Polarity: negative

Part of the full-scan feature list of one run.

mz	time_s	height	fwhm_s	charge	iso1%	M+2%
714.187	1046	1.5e1	7	-	-	-
1002.302	1046	8.1e0	4	-	-	-
700.479	1046	1.1e1	5	-	-	-
692.538	1047	1.5e1	6	-	-	-
789.220	1047	1.2e1	4	-	-	-
485.287	1047	3.3e1	13	-	-	-
222.846	1048	1.8e1	4	-	-	-
667.510	1048	4.4e1	6	-	-	-
162.840	1048	1.4e1	12	-	-	-
483.332	1048	9.4e0	5	-	-	-
198.867	1049	1.5e1	4	-	-	-
727.474	1049	9.1e0	4	-	-	-
747.480	1049	3.5e1	4	-	-	-
236.820	1049	3.4e1	7	-	-	-
707.455	1049	3.3e1	3	-	-	-
695.537	1050	3.1e1	4	-	-	-
220.827	1050	2.3e1	6	-	-	-
160.920	1050	1.1e1	3	-	-	-
125.926	1050	1.0e1	3	-	-	-
653.496	1050	2.8e1	3	-	-	-
713.183	1050	2.3e1	4	-	-	-
1001.245	1050	1.3e1	4	-	-	-
717.577	1050	6.6e0	4	-	-	-
807.631	1051	3.9e1	24	-	-	-
137.892	1051	1.8e1	6	-	-	-
235.817	1051	1.4e1	5	-	-	-
216.852	1051	1.4e1	5	-	-	-
927.265	1051	9.1e0	5	-	-	-
118.899	1051	2.2e1	3	-	-	-
916.667	1051	2.1e1	3	-	-	-
569.382	1051	7.1e0	5	-	-	-
695.552	1052	4.0e1	6	-	-	-
132.903	1052	2.0e1	7	-	-	-
1029.627	1052	1.3e1	6	-	-	-
885.679	1052	2.7e1	3	-	-	-
572.429	1052	2.0e1	6	-	-	-
325.186	1052	1.9e1	3	-	-	-
573.452	1052	1.5e1	4	-	-	-
277.148	1052	1.5e1	4	-	-	-
120.895	1052	1.0e1	6	-	-	-
197.856	1052	7.8e0	4	-	-	-
915.673	1053	4.0e1	6	-	-	-
197.812	1053	1.3e1	3	-	-	-
723.577	1054	1.8e1	6	-	-	-
779.619	1054	6.1e0	4	-	-	-
479.316	1054	1.6e1	5	-	-	-
764.587	1055	1.2e1	5	-	-	-
312.842	1055	1.2e1	5	-	-	-
125.930	1055	3.0e1	14	-	-	-
368.978	1055	9.0e0	7	-	-	-
132.990	1055	7.4e0	6	-	-	-
197.861	1055	7.0e0	5	-	-	-
887.659	1056	2.5e1	6	-	-	-
221.800	1056	2.4e1	6	-	-	-
310.736	1056	2.0e1	3	-	-	-
215.823	1056	2.0e1	3	-	-	-
885.680	1056	1.8e1	5	-	-	-
234.827	1056	9.5e0	7	-	-	-
903.695	1056	9.1e0	4	-	-	-
485.289	1057	3.7e1	5	-	-	-
212.839	1057	3.4e1	5	-	-	-
927.234	1057	7.4e0	4	-	-	-
685.515	1057	4.1e1	7	-	-	-
737.594	1057	8.9e0	4	-	-	-
222.845	1058	2.1e1	8	-	-	-
132.929	1058	1.3e1	11	-	-	-
760.637	1058	2.1e1	3	-	-	-
645.527	1058	1.0e1	5	-	-	-
925.225	1059	2.7e1	7	-	-	-
473.266	1059	2.6e1	7	-	-	-
486.280	1059	9.6e0	4	-	-	-
573.179	1059	1.2e1	3	-	-	-
102.959	1059	1.2e1	5	-	-	-
795.621	1059	1.0e1	4	-	-	-
720.473	1060	2.3e1	5	-	-	-
684.547	1060	1.5e1	7	-	-	-
796.602	1061	1.4e1	3	-	-	-
452.359	1061	1.7e1	4	-	-	-
765.627	1061	1.0e1	4	-	-	-
463.227	1062	1.0e1	5	-	-	-
123.906	1062	3.6e1	5	-	-	-
808.611	1062	1.8e1	3	-	-	-
667.514	1062	1.8e1	4	-	-	-
137.891	1062	1.1e1	5	-	-	-
145.928	1062	9.1e0	4	-	-	-
705.468	1063	1.2e1	6	-	-	-
118.929	1063	1.1e1	7	-	-	-
714.191	1063	1.1e1	4	-	-	-
137.894	1063	1.3e1	8	-	-	-
933.644	1063	5.1e0	5	-	-	-
263.173	1064	3.1e1	8	-	-	-
132.903	1064	2.1e1	3	-	-	-
903.682	1064	1.8e1	6	-	-	-
150.893	1064	1.4e1	11	-	-	-
113.927	1064	4.2e1	5	-	-	-
807.636	1064	3.4e1	10	-	-	-
901.670	1064	1.7e1	8	-	-	-
645.561	1064	9.0e0	7	-	-	-
751.617	1064	8.1e0	5	-	-	-
872.671	1064	8.1e0	4	-	-	-
